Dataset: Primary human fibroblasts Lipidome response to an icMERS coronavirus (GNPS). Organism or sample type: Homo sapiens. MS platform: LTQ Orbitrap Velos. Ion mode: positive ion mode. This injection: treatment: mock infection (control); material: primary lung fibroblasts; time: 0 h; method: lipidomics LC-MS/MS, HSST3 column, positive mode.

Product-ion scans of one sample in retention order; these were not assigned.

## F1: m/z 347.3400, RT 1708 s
strong (>30%): 329.3251
medium (5-30%): 202.2128 291.2797 203.1651 263.2613 221.2361 207.1688 235.2013 123.0762 179.1081 287.2512 330.2844 165.2111 245.2611 289.3194 225.2006 277.2638 311.3192 233.2799 249.1087 149.1880 137.0442 301.3636 163.1981 265.2718 201.2566 303.1379 312.1480

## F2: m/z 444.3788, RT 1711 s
strong (>30%): 311.2735 426.4110 427.2950
medium (5-30%): 300.3046 223.1714 388.2648 224.0533 386.3521 399.3306 409.3543 384.2787
weak (<5%): 317.2809 318.2772 359.1263 370.2127 387.3280 312.0472 385.4186 381.3351 205.1306

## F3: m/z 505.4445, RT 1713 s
strong (>30%): 393.3553
medium (5-30%): 281.1901 487.4550 488.3893 351.3746
weak (<5%): 394.0609

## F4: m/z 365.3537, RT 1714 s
strong (>30%): 348.3794 296.2946 254.2413
medium (5-30%): 282.2616 268.2173 240.2036 310.3094 226.1853 212.1969 198.1496 184.1254 324.3291 349.2628
weak (<5%): 170.1247

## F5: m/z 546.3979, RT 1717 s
strong (>30%): 427.3938 371.2885
medium (5-30%): 529.4774 528.8267
weak (<5%): 428.0139

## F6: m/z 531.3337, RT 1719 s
strong (>30%): 475.2592
medium (5-30%): 309.1611 446.3593 441.2535 377.2997 419.1989 443.2310
weak (<5%): 418.2888 401.1855

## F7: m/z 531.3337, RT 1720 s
strong (>30%): 475.3073
medium (5-30%): 513.5064 446.4673 512.4930 377.3441
weak (<5%): 401.1923 473.6564 441.2968 471.4239 514.5488 419.4683 457.3859 476.2039 418.4188

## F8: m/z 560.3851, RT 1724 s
strong (>30%): 542.5112 543.5425 541.5778 473.3698 551.4196
medium (5-30%): 525.5508 502.3726 483.1468 499.3416 500.4624 516.4523 528.6756 514.5421 501.3464 497.5540 428.3287 472.5226 463.5283 458.3708 388.8231 524.7660 357.2180 504.4731 513.6279 419.3530 447.4653 485.5691 484.3912

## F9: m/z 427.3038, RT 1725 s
strong (>30%): 409.4153 269.2251 371.2755 141.0664 315.2145 343.2727 287.2972 185.1380 410.4503
medium (5-30%): 325.2831 129.0284 211.2086 367.3195 301.2298 154.9731 370.3445 391.4044 297.2792 259.2391 241.2236 369.3553 300.3259 385.4190 196.1618 353.3245 283.3281 203.0486 295.3402

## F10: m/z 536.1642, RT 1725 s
strong (>30%): 299.0608 281.0503 149.0444 415.0352
medium (5-30%): 344.9754 359.0273 167.0549 223.0628 221.0836 341.0169 239.0941 326.9649
weak (<5%): 225.0419 310.2815 147.0652 507.4559

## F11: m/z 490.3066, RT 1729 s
strong (>30%): 472.2590 473.2981
medium (5-30%): 455.3956 434.3193 371.2838 351.2892 377.3270 427.3712 430.4416 378.3875 416.2087
weak (<5%): 432.4163 414.8255 454.4802 446.4595 403.2130 431.2908 439.2190 405.2596 473.9207 417.2769 481.3918 458.4152 412.7229 453.7227 327.3112 444.6737

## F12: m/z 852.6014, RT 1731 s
strong (>30%): 227.1457 199.1027 835.6627
medium (5-30%): 487.4621
weak (<5%): 834.6095 459.4155 765.4685 531.4307

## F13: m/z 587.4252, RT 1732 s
strong (>30%): 569.5117 570.5075 515.9697
medium (5-30%): 529.5052 499.3716 552.2689 467.4363 527.4574 511.4686 541.4885 513.4875 420.2486 343.2912 579.1125 489.4438 531.4058 359.3259 480.9007 452.7687 507.5082 530.3596 455.4075 457.3198 559.7319 557.9062 542.6016 393.8314 555.4820

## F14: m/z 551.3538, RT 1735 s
strong (>30%): 542.2527 449.3099 533.5204 427.3275
medium (5-30%): 393.2474 515.4619 543.1380 532.6001 491.4245 371.3174 493.3860 495.4370 239.1664 534.5249 505.4213 477.3649 450.4461 463.3537 487.4216
weak (<5%): 428.3121 497.5541 519.5132 492.4639 490.5475 323.2820 516.4802 433.4765 420.4965

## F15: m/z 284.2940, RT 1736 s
strong (>30%): 266.2087 267.1907 224.1178
medium (5-30%): 248.2952 265.2754 88.0737 239.1788 214.2271 249.2175 247.2833 200.1584 178.1516 242.2724 111.1203 186.2243 109.1340 172.1999 240.1929 151.1522
weak (<5%): 198.1672 252.1812 158.1744 187.0847 206.1694 224.9910 256.2625 144.0851 95.1113

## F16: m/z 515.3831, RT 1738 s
strong (>30%): 497.4492 459.3555 498.4935
medium (5-30%): 455.3406 479.5138 483.4664 389.2866 431.1883 393.3411 469.4072 375.1793 473.4897 457.4311 403.3587 481.4721 427.4287 429.0751 321.2293 456.4933 487.4906 377.4110 209.2103 480.2940
weak (<5%): 453.3446 327.2186 398.4348 277.3420 439.4540

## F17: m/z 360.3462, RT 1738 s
strong (>30%): 191.1059 192.1094 342.2777
medium (5-30%): 115.0749 97.0646 297.3311 97.1008 319.8356
weak (<5%): 304.0795 109.1007 189.1258 123.1163 96.9208 238.1974 121.1015

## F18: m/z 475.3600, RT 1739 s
strong (>30%): 419.2242 363.1616
medium (5-30%): 418.2212 362.1584 475.3620
weak (<5%): 195.1376 306.0972 363.2468 361.1554 417.3685 307.0983 196.1407 365.1781

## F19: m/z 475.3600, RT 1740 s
strong (>30%): 458.4041 419.2978 418.3166
medium (5-30%): 457.5587 417.3859
weak (<5%): 459.0250 419.9951

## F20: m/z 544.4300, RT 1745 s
strong (>30%): 526.4959 527.4379 430.4256
medium (5-30%): 512.4590 309.3292 472.5781 485.4677 418.3914 486.4777 431.5080 484.4022 487.4430 481.4379 429.4762 509.3683 508.4281 459.5103 355.3983 403.1441 468.4583 497.4207 467.4178 399.4863 400.4022 473.4819 432.4349 444.5134 538.1351

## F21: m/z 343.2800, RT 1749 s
strong (>30%): 325.3471 231.1447 118.9976
medium (5-30%): 324.2690 101.0162 326.2198 287.3145 269.2646 243.1893 217.2365 301.3394
weak (<5%): 297.2681 259.2731 255.1803 311.3885

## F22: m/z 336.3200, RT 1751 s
strong (>30%): 318.3396
medium (5-30%): 206.1945 180.2109 97.0994 111.0825 192.2393 319.3577 234.2442 248.2385 220.1906 194.1732 166.1592 178.1188 222.1928 164.2002 208.1834 152.1205 262.3202 125.1560 83.0936 236.2185 138.0991 210.2030 301.3718 175.1400 139.0950
weak (<5%): 189.1249 133.0619

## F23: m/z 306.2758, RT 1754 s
strong (>30%): 288.3339 289.2255
medium (5-30%): 264.1693 250.2416 248.2489 270.3007 208.2014 243.1367 253.2359 263.2098 206.1779 271.1957 204.1529 136.1601 252.0609 223.2473 185.2368 95.0727 135.1185 192.2408 111.9222 212.1927
weak (<5%): 109.1075 260.2733 107.1299 175.0848 232.2410 123.1443

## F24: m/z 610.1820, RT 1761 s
strong (>30%): 355.0692
medium (5-30%): 285.0089 221.0839 299.0611 149.0445 239.0944 281.0505 400.9837 311.2939 415.0357 418.9946 307.1883
weak (<5%): 306.1805 526.3608 344.9757 167.0550 266.9984

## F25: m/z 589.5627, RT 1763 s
strong (>30%): 571.4448 306.2521 311.3517
medium (5-30%): 572.5560 502.5837 529.5126 531.5486 477.4686 553.5609 458.4332 544.1635 557.5229 545.7925 554.5009 513.2741 501.3784 489.4686 530.4028 457.4276 459.3539 543.1796 503.5913 334.8980 211.0197 305.1524
weak (<5%): 505.5731 473.5383 462.5331

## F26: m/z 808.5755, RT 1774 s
strong (>30%): 227.1998 199.1685
medium (5-30%): 184.0727

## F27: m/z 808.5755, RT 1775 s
strong (>30%): 227.1607 199.1359 791.6428
medium (5-30%): 790.8029 749.5607 487.4084
weak (<5%): 184.0118 459.3455

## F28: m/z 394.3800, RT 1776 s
strong (>30%): 376.3526 377.3192
medium (5-30%): 324.3015 352.3524 338.3362 366.4099 310.3338 109.0664 151.1058 152.1430 350.2823
weak (<5%): 334.2948 240.2310 296.3003 138.1498 378.4016 283.2357 339.2708 194.2116 349.3537 191.0691 282.2303 318.2907 125.0556

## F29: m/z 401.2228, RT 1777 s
strong (>30%): 401.2228
medium (5-30%): 345.1605 311.2936
weak (<5%): 312.2964 289.0980

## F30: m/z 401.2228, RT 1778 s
strong (>30%): 345.2339 383.4626
medium (5-30%): 382.4419 346.1832 384.3716 365.3396 355.3904
weak (<5%): 301.2160 275.2820 257.3138 300.3596 373.3922 233.1522 343.3427

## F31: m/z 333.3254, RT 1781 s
strong (>30%): 315.3078
medium (5-30%): 151.1110 193.2243 165.1410 135.1336 177.1645 316.1943 231.2517 277.2751 179.2139 189.2405 291.3242 123.0852 149.1462 263.2886 217.2305 175.1720 137.1378 297.3378 95.1164 205.1001 287.2944 273.2272 255.1461 111.1458
weak (<5%): 211.2260 207.2115 271.2849

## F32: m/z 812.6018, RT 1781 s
strong (>30%): 227.2000 199.1687 207.9975
medium (5-30%): 605.5488 184.0729 120.9658
weak (<5%): 627.5309

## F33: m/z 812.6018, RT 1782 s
strong (>30%): 227.1510 199.1375 627.6187
medium (5-30%): 725.5853 605.5747 207.9307 714.6322 795.6067
weak (<5%): 812.6036 359.2669 794.6844

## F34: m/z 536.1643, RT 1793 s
strong (>30%): 299.0607 281.0502 149.0444 415.0352
medium (5-30%): 344.9753 359.0274 167.0549 221.0837 223.0629 341.0164 239.0939 326.9638
weak (<5%): 225.0422 363.3356 147.0650

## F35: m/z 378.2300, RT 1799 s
strong (>30%): 361.3238 321.1903 308.2845
medium (5-30%): 360.3095 359.3413 322.2195 295.2804 309.3854
weak (<5%): 342.3594 251.1049 335.0702 248.1980 266.3035 318.3847 362.3999

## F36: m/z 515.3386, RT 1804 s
strong (>30%): 459.2647 441.2543
medium (5-30%): 403.2020 347.1396
weak (<5%): 497.3155 385.1887

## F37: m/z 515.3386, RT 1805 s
strong (>30%): 459.3068
medium (5-30%): 441.3478 497.3847
weak (<5%): 460.0134

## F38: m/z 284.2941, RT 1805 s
strong (>30%): 266.2730 267.2390 248.2537 224.1728
medium (5-30%): 265.3067 249.2292 242.2635 85.0782 102.0831 116.1523 178.1006 199.2273 256.7271 158.1302 213.2073 71.0951 227.1300 239.1855 191.2126 247.2380 225.2195
weak (<5%): 109.0849 185.1258 214.2162 252.7630 149.1702 222.9778 238.2266

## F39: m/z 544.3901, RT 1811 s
strong (>30%): 526.5238 527.4262 457.3609 509.4699 488.4141 525.6002 485.3928
medium (5-30%): 355.3358 508.4858 535.6918 512.5800 486.5163 459.3387 383.3360 481.5161 413.4026 394.1656 449.4014 456.4521 460.5050 404.8075 458.2234 412.4882 341.0074 468.5127 430.4781 432.3689 514.5646

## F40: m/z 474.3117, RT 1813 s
strong (>30%): 362.1867 325.3090
medium (5-30%): 195.1374 418.2543 306.1239 418.2116
weak (<5%): 361.1550 417.2507 109.1011

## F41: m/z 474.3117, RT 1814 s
strong (>30%): 418.2759 457.3725
medium (5-30%): 325.3156 362.2238 456.5078 417.2271
weak (<5%): 331.2820

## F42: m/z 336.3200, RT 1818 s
strong (>30%): 318.3078 319.3330
medium (5-30%): 248.2775 182.1686 301.3000 234.1920 178.1153 220.2438 166.1616 237.2839 206.2108 192.2202 111.1520 300.3707 152.1492 262.2999 252.2859 180.1591 123.0547 208.1766 183.2149 210.2339
weak (<5%): 125.1144 224.2307 308.2254 115.1378 236.2811 164.1640

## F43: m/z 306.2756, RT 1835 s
strong (>30%): 288.1906 289.2485
medium (5-30%): 207.1320 142.8511 180.2179 247.2590 243.1541 138.1351 261.2624 260.2579 168.1848 94.0801 121.0868 270.2862 278.2195 191.2012 257.1125 173.1575
weak (<5%): 273.3253 264.2332 101.0591 109.1074 151.1999 112.0306 111.0654 274.2298 127.1207 170.0787

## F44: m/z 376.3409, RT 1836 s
strong (>30%): 359.2941 358.3276
medium (5-30%): 341.2608 293.2749 313.0580 151.1682 334.3278 246.2090 306.3013
weak (<5%): 251.2644 316.3339 318.2922 317.2311 157.1229 253.1896 348.3705 331.2146

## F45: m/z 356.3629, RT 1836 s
strong (>30%): 338.3406 295.2986
medium (5-30%): 286.0093 310.3463 296.3300 100.0755 282.3152 310.3106
weak (<5%): 309.3146 95.0849 285.0085 97.1011

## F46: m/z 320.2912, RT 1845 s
strong (>30%): 302.2998 303.2580
medium (5-30%): 260.2808 220.0860 301.3453 235.2764 180.1834 95.1259 177.0842
weak (<5%): 208.1921 113.0040 275.2304 137.0402 79.0975 253.2807 169.1584 223.2393 151.1832 191.9988 161.1722

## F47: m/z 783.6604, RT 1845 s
strong (>30%): 184.0727 146.9812
medium (5-30%): 185.0762 578.5172 600.5060
weak (<5%): 95.0856 124.9996

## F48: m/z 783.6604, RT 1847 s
strong (>30%): 724.5758 765.4918
medium (5-30%): 723.5765 600.6443 747.6218 766.5667 725.6205 184.0292 499.1728 689.4854 599.6050 425.2173 748.4841 751.6685 709.6184 717.4818
weak (<5%): 735.5934 739.6615 720.5992 686.6129 497.9479 651.2780 767.4314 611.4074

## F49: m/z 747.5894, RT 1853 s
strong (>30%): 407.3807
medium (5-30%): 481.4942 463.3589 406.4588 729.6022 629.6805 649.6985 184.1116 408.3237

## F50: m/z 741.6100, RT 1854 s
strong (>30%): 706.7703 723.6277 643.5899 457.2484 703.6741 724.6182
medium (5-30%): 681.7404 459.3552 705.5569 682.6613 683.5964 685.4664 709.5979 667.6115 696.5276 621.6240 680.5635 609.5819 670.8065
weak (<5%): 583.5023 521.4233 653.3492 611.5821 475.3175 613.2625 401.3775 644.8116 403.2511

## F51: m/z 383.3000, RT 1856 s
strong (>30%): 383.3015
medium (5-30%): 355.3751 354.3719
weak (<5%): 323.2241 95.0852 288.7143 341.2447 371.7355
